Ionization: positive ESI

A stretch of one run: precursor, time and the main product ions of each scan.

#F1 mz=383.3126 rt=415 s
• 100.0756;47
• 107.0839;83
• 121.1028;171
• 123.0438;74
• 168.0336;74
• 170.1168;72
• 180.1812;80
• 221.0633;69
• 222.0762;74
• 260.2213;94
• 293.0535;69
• 336.1898;44
• 353.3243;99
• 381.1871;50
• 383.3169;1000

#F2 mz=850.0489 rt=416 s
• 153.0130;72
• 217.1203;54
• 245.9352;137
• 246.9201;83
• 263.8989;65
• 300.9195;52
• 309.1968;63
• 315.9359;87
• 357.2474;57
• 467.2428;54
• 491.2882;57
• 540.3271;61
• 543.9557;57
• 583.9639;100
• 649.3654;54
• 652.8431;61
• 675.9718;174
• 690.2796;54
• 807.9967;1000
• 809.0035;193
• 809.9824;57
• 850.0380;154

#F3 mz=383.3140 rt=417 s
• 95.0783;66
• 123.0431;81
• 142.9913;55
• 156.9680;128
• 176.9805;59
• 178.0762;50
• 186.9796;52
• 188.0154;52
• 193.0859;71
• 202.9809;97
• 204.0225;97
• 226.0303;62
• 235.0332;52
• 267.1072;57
• 277.7481;57
• 295.1136;52
• 339.1636;50
• 339.2227;102
• 341.1744;88
• 359.1768;78
• 381.2993;145
• 383.3094;1000

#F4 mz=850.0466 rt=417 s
• 142.0089;65
• 153.9867;57
• 173.9975;86
• 179.9351;75
• 195.1019;65
• 226.9200;81
• 243.9455;77
• 245.9373;208
• 246.9180;163
• 248.9222;61
• 292.1093;51
• 317.9374;59
• 541.9670;104
• 563.9757;63
• 655.9420;96
• 655.9895;75
• 675.9832;153
• 808.0009;1000
• 808.9905;151
• 809.9995;88
• 844.4620;57
• 850.0507;132

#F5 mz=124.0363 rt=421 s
• 124.0387;627
• 124.0870;1000

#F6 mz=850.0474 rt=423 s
• 183.9539;54
• 185.9418;59
• 232.9399;56
• 235.9871;52
• 241.9435;66
• 245.9353;147
• 246.9209;105
• 249.1075;59
• 283.1134;89
• 341.1254;52
• 361.9231;63
• 431.9451;98
• 442.1941;82
• 455.7071;58
• 463.3419;66
• 563.9780;73
• 583.9745;80
• 675.9813;246
• 693.9872;93
• 807.9999;1000
• 808.9993;138
• 850.0370;96

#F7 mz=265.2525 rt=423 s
• 85.0674;158
• 85.0976;140
• 95.0887;109
• 165.1514;63
• 177.1611;100
• 181.1086;127
• 192.1826;86
• 205.1288;113
• 207.1319;145
• 207.1745;86
• 223.9792;59
• 238.9137;81
• 247.1114;104
• 247.2381;326
• 265.2496;1000

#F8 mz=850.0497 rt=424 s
• 148.0062;50
• 159.0968;50
• 164.9579;50
• 184.8909;49
• 185.9500;77
• 212.9115;106
• 236.9689;74
• 244.9265;49
• 245.9334;72
• 246.9314;96
• 250.9062;67
• 319.9376;52
• 359.9311;47
• 431.9086;55
• 431.9557;57
• 450.9724;49
• 563.9650;64
• 675.9907;101
• 807.9981;1000
• 809.0032;183
• 810.0123;47
• 850.0399;62

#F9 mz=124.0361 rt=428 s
• 80.0565;256
• 83.0571;407
• 97.0092;267
• 124.0392;1000

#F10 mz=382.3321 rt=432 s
• 98.0627;46
• 101.0711;24
• 124.1109;37
• 172.1000;22
• 184.9771;24
• 193.0894;35
• 199.1484;22
• 209.0528;23
• 209.0798;29
• 211.0959;38
• 212.1443;24
• 250.2524;30
• 252.2593;35
• 255.1189;49
• 278.2468;40
• 278.2882;198
• 279.2970;42
• 296.2918;55
• 333.7055;29
• 338.3456;29
• 346.1040;27
• 382.3333;1000

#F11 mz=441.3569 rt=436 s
• 106.8560;30
• 137.1417;43
• 139.0356;40
• 159.1117;30
• 207.1786;37
• 252.1120;33
• 268.1490;29
• 269.1566;29
• 283.1751;43
• 283.2290;27
• 295.2997;37
• 379.1642;32
• 439.3047;29
• 441.3542;1000

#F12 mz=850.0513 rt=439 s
• 95.0106;104
• 123.0811;140
• 165.9389;120
• 170.1061;94
• 210.9170;94
• 216.9521;88
• 245.9357;289
• 246.9216;377
• 319.9393;88
• 371.1811;88
• 411.9487;91
• 433.2223;107
• 503.9468;114
• 543.9506;88
• 563.9648;88
• 643.1810;88
• 655.9709;120
• 688.5777;94
• 765.9965;101
• 808.0050;1000
• 808.9896;149
• 850.0490;101

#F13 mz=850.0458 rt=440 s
• 117.0719;57
• 175.9902;96
• 181.9700;77
• 228.9117;74
• 243.9414;79
• 245.9390;77
• 247.9025;62
• 248.9207;94
• 256.9666;53
• 319.9384;111
• 431.9437;55
• 508.4722;100
• 523.9589;66
• 543.9594;57
• 655.9827;92
• 675.9217;72
• 693.9741;60
• 808.0057;1000
• 808.1491;68
• 808.9933;147
• 810.0412;55
• 850.0494;72

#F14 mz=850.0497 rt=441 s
• 130.0852;87
• 134.0552;73
• 161.0253;73
• 179.0658;63
• 182.9690;76
• 189.9452;66
• 228.9061;81
• 231.2089;73
• 245.9374;499
• 246.9164;73
• 263.9518;66
• 287.9935;71
• 313.9540;68
• 467.2291;68
• 543.9487;73
• 561.9664;66
• 675.9603;73
• 676.0109;173
• 807.9981;1000
• 809.0160;84
• 809.1492;79
• 810.0098;68

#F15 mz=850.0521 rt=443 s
• 104.1044;46
• 125.0570;48
• 137.0978;45
• 173.9695;49
• 245.9256;54
• 246.9299;69
• 248.9402;57
• 311.1365;49
• 401.2365;48
• 412.9347;52
• 517.2687;52
• 583.9877;60
• 604.5101;55
• 669.4897;49
• 675.9844;84
• 676.9830;49
• 678.9666;55
• 765.9522;46
• 807.9968;1000
• 808.9902;217
• 845.5672;49
• 847.4028;58

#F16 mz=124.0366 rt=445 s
• 122.9633;51
• 123.9609;72
• 124.0874;1000

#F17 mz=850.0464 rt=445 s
• 104.0485;43
• 169.0782;41
• 183.9501;61
• 184.0751;77
• 226.9185;78
• 243.9414;55
• 245.9363;68
• 246.9087;67
• 247.1380;55
• 247.9326;136
• 248.9107;43
• 259.1505;47
• 270.0535;49
• 291.2226;44
• 389.9710;62
• 523.9495;46
• 543.9620;116
• 675.9767;53
• 676.9821;87
• 808.0017;1000
• 809.0018;207
• 850.0555;65

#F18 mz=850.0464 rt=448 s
• 111.0433;109
• 131.0876;109
• 167.9767;101
• 224.0062;109
• 245.9384;408
• 248.9154;97
• 317.9391;195
• 341.1356;105
• 363.3000;109
• 394.8492;105
• 411.2071;135
• 439.9349;97
• 471.9414;120
• 543.9561;109
• 575.4225;112
• 675.9675;285
• 693.9372;97
• 807.9128;101
• 808.0007;1000
• 808.0936;109
• 809.0202;427
• 850.0367;240

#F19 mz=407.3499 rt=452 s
• 125.0163;49
• 165.0863;56
• 181.0851;60
• 183.0636;58
• 201.0648;67
• 217.1119;47
• 235.2581;36
• 249.1071;65
• 251.1254;60
• 321.2779;43
• 359.2428;49
• 367.2050;36
• 389.2730;38
• 405.3340;642
• 407.3539;1000

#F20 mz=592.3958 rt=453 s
• 122.0753;20
• 150.0674;56
• 151.0753;287
• 152.0786;45
• 175.0748;82
• 217.0865;29
• 239.0952;39
• 285.0079;20
• 299.0549;26
• 355.0719;84
• 356.0627;35
• 357.0740;27
• 416.3654;1000
• 417.3698;327
• 418.3702;40
• 482.3811;85
• 557.3826;21

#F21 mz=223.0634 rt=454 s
• 163.0717;697
• 169.0344;485
• 180.9823;909
• 194.9943;758
• 200.9854;1000
• 207.0330;455
• 209.0164;636
• 213.2144;727

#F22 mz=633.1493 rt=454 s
• 91.0558;60
• 223.0614;119
• 224.0629;57
• 225.0444;48
• 225.0601;63
• 226.0519;56
• 228.0341;34
• 254.1384;34
• 287.0069;38
• 341.9537;40
• 355.0661;60
• 356.0680;52
• 357.0720;44
• 358.0809;53
• 371.1079;128
• 372.1042;97
• 373.0964;111
• 447.1562;34
• 629.4707;42
• 630.4371;51
• 631.2979;44
• 633.1481;1000

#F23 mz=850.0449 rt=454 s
• 121.0630;91
• 137.1026;94
• 139.1477;86
• 183.9577;94
• 185.9470;103
• 206.9933;91
• 213.1220;115
• 233.2044;83
• 245.9342;103
• 266.2838;106
• 295.0602;80
• 299.9326;106
• 341.9304;94
• 384.1611;83
• 385.1865;89
• 563.9642;124
• 583.9803;77
• 655.9769;106
• 675.9786;215
• 693.9982;124
• 808.0048;1000
• 808.9926;277

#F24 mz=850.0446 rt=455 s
• 184.0685;90
• 185.9511;41
• 228.9137;44
• 244.9197;46
• 247.9263;67
• 248.9203;67
• 300.0860;48
• 307.1479;57
• 318.9245;69
• 320.9204;51
• 357.9446;46
• 406.1571;43
• 439.3293;43
• 462.3247;48
• 675.9814;102
• 794.5256;44
• 808.0015;1000
• 809.0099;234
• 809.9965;80
• 847.4971;43
• 847.6326;69
• 850.0445;123

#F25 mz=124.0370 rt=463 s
• 83.0598;1000
• 124.0375;653

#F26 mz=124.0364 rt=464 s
• 83.0610;179
• 98.0053;143
• 99.9476;95
• 124.0347;1000

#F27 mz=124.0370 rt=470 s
• 123.0524;89
• 123.0773;85
• 123.0959;152
• 124.0366;202
• 124.0873;1000

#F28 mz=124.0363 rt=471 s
• 123.9638;80
• 124.0364;275
• 124.0862;1000

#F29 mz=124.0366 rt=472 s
• 100.0114;201
• 124.0379;1000

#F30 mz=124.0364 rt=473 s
• 80.0496;163
• 83.0656;96
• 124.0360;1000

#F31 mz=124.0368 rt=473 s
• 83.0620;659
• 124.0350;1000

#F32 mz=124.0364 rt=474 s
• 123.0904;132
• 124.0342;46
• 124.0857;1000

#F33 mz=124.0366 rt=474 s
• 80.0500;1000

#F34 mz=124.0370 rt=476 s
• 119.9612;260
• 124.0368;1000

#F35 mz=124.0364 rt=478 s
• 123.0494;66
• 123.0760;101
• 123.0939;78
• 124.0363;472
• 124.0859;1000

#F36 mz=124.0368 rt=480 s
• 83.0596;1000

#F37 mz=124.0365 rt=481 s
• 83.0617;381
• 124.0394;1000

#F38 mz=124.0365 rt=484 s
• 83.0590;113
• 124.0385;1000

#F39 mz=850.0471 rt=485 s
• 122.0763;48
• 125.0983;38
• 184.0753;64
• 235.9720;59
• 243.9391;50
• 244.9313;52
• 245.9387;205
• 251.0919;39
• 255.2132;41
• 287.9953;47
• 295.1223;55
• 299.9264;55
• 320.9209;55
• 340.9454;46
• 359.9458;46
• 431.9491;48
• 635.9632;43
• 675.9747;196
• 807.9985;1000
• 808.9928;129
• 810.0029;68
• 850.0430;75

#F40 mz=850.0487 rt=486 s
• 109.0696;50
• 184.0682;44
• 219.1610;37
• 245.9403;50
• 245.9721;37
• 248.9164;58
• 254.9716;37
• 317.9243;37
• 319.9247;75
• 431.9455;41
• 451.9678;44
• 471.9666;39
• 489.2373;42
• 523.9559;57
• 536.3845;42
• 563.9529;58
• 675.9826;118
• 807.9991;1000
• 809.0044;209
• 847.4637;63
• 847.6060;41
• 850.0610;76

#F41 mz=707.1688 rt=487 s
• 167.0551;37
• 223.0671;88
• 224.0622;62
• 225.0435;105
• 270.9699;36
• 287.0038;39
• 299.0693;96
• 300.0638;32
• 301.0563;51
• 355.0737;104
• 356.0717;55
• 357.0713;109
• 358.0695;35
• 371.0952;105
• 372.1042;104
• 373.0976;175
• 374.1000;48
• 429.0789;44
• 430.0901;34
• 431.0846;85
• 446.1234;51
• 707.1703;1000

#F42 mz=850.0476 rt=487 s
• 95.0670;60
• 124.1202;66
• 184.0779;53
• 236.9543;50
• 240.9735;60
• 243.9398;64
• 245.9349;187
• 267.0171;60
• 317.9341;55
• 359.9470;64
• 394.3924;57
• 415.2996;48
• 504.4722;50
• 528.1893;50
• 543.9807;52
• 563.9712;59
• 564.9678;62
• 675.9802;182
• 708.1858;48
• 807.9948;1000
• 809.0173;133
• 810.0223;69

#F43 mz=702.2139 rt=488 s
• 167.0572;225
• 191.0008;142
• 223.0644;474
• 224.0621;292
• 225.0426;570
• 226.0425;175
• 267.0036;217
• 281.0523;198
• 285.0105;203
• 297.0839;355
• 299.0627;864
• 300.0591;342
• 355.0688;804
• 356.0746;346
• 359.0304;317
• 360.0317;142
• 371.0998;1000
• 372.1009;486
• 373.0953;186
• 429.0902;526
• 445.1254;535
• 447.1201;242

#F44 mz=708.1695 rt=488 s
• 92.0648;138
• 99.0404;123
• 118.9999;177
• 149.0484;172
• 179.1065;118
• 187.0759;128
• 209.0314;187
• 223.0733;118
• 225.0450;182
• 226.0372;158
• 227.0406;133
• 241.9530;148
• 277.1196;153
• 283.0625;153
• 355.0695;212
• 359.0252;133
• 371.0932;212
• 372.1191;133
• 373.1065;172
• 446.1513;192
• 504.0924;133
• 708.1730;1000

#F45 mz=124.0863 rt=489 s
• 84.0454;69
• 124.0863;1000

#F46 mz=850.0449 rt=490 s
• 161.1059;43
• 175.9861;62
• 185.9521;45
• 195.0960;62
• 210.9197;50
• 243.9365;54
• 244.9237;64
• 245.9340;61
• 246.9193;102
• 247.9341;102
• 248.9182;58
• 315.9383;57
• 317.9325;69
• 492.3412;45
• 543.9636;57
• 559.3419;45
• 655.9482;52
• 675.9756;101
• 676.9873;44
• 695.5361;52
• 808.0041;1000
• 808.9984;127

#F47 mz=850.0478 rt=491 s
• 173.0146;49
• 209.0742;53
• 210.9162;84
• 234.0013;49
• 237.9307;55
• 244.9243;76
• 245.9381;62
• 246.9220;64
• 254.9683;60
• 278.9327;58
• 315.9477;56
• 377.2719;56
• 521.5018;55
• 563.9734;104
• 584.8826;58
• 655.9688;73
• 675.9763;164
• 693.9965;56
• 789.9531;51
• 808.0070;1000
• 808.9910;184
• 846.4437;60

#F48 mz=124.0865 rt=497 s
• 123.0790;122
• 124.0343;228
• 124.0602;108
• 124.0863;1000

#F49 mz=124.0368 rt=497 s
• 78.0332;97
• 97.0645;169
• 107.0614;169
• 124.0367;1000

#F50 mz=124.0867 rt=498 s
• 83.0604;92
• 124.0864;1000

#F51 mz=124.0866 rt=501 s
• 83.0514;78
• 124.0867;1000

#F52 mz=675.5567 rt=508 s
• 109.1007;23
• 149.1342;30
• 163.1449;22
• 243.1696;20
• 243.2070;25
• 247.1730;48
• 261.1875;36
• 265.2546;52
• 283.2629;285
• 284.2664;47
• 321.2561;21
• 339.2694;130
• 340.2722;43
• 357.2789;1000
• 358.2820;264
• 359.2857;28
• 375.2887;46

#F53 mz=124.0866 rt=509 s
• 83.0586;92
• 124.0868;1000

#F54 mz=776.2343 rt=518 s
• 167.0554;267
• 223.0667;194
• 225.0434;468
• 226.0492;160
• 227.0276;162
• 243.9414;162
• 245.9353;192
• 267.0004;254
• 283.0271;158
• 285.0123;269
• 287.0094;165
• 299.0611;1000
• 301.0584;167
• 355.0666;400
• 356.0708;171
• 359.0334;173
• 360.0253;156
• 371.1014;506
• 372.0988;212
• 373.0930;216
• 445.1191;224
• 693.9883;329

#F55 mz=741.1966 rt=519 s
• 149.0441;164
• 167.0535;356
• 225.0428;240
• 226.0439;87
• 239.0965;331
• 266.9974;103
• 281.0488;104
• 283.0266;90
• 285.0086;137
• 295.1017;91
• 299.0591;1000
• 300.0611;257
• 301.0578;155
• 344.9789;147
• 355.0663;222
• 359.0259;541
• 415.0347;294
• 416.0391;145
• 429.0896;322
• 430.0836;100
• 503.1144;355
• 504.1068;161

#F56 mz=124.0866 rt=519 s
• 83.0620;107
• 124.0855;1000

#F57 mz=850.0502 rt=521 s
• 95.0664;26
• 127.0887;27
• 137.0537;27
• 154.9968;25
• 212.9163;30
• 221.9507;30
• 236.9621;41
• 245.9366;95
• 247.9377;27
• 337.1427;29
• 359.9548;44
• 377.1454;32
• 429.2437;25
• 543.9720;64
• 655.9692;42
• 675.9726;105
• 693.9988;30
• 808.0024;1000
• 809.0042;134
• 810.0345;27
• 811.0141;30
• 850.0455;53

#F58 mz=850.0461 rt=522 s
• 167.9391;53
• 193.2037;26
• 194.9740;25
• 206.1267;30
• 243.9394;54
• 245.9372;113
• 246.9264;36
• 280.2362;33
• 291.1820;25
• 318.9203;26
• 319.9383;43
• 320.9321;26
• 339.9342;26
• 348.9912;26
• 451.9482;54
• 457.2520;33
• 655.9801;49
• 675.9761;52
• 676.0229;32
• 808.0012;1000
• 809.0076;227
• 850.0424;102

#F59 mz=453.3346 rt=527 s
• 146.0241;33
• 187.0006;39
• 187.0368;1000
• 187.1741;27
• 188.0472;63
• 192.0659;27
• 205.0475;155
• 206.0471;41
• 226.0795;59
• 304.0186;49
• 335.1715;41
• 363.1974;51
• 391.2445;22
• 395.2059;35
• 413.1336;43
• 432.2356;31
• 453.3365;522

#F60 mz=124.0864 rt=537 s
• 83.0622;27
• 124.0862;1000
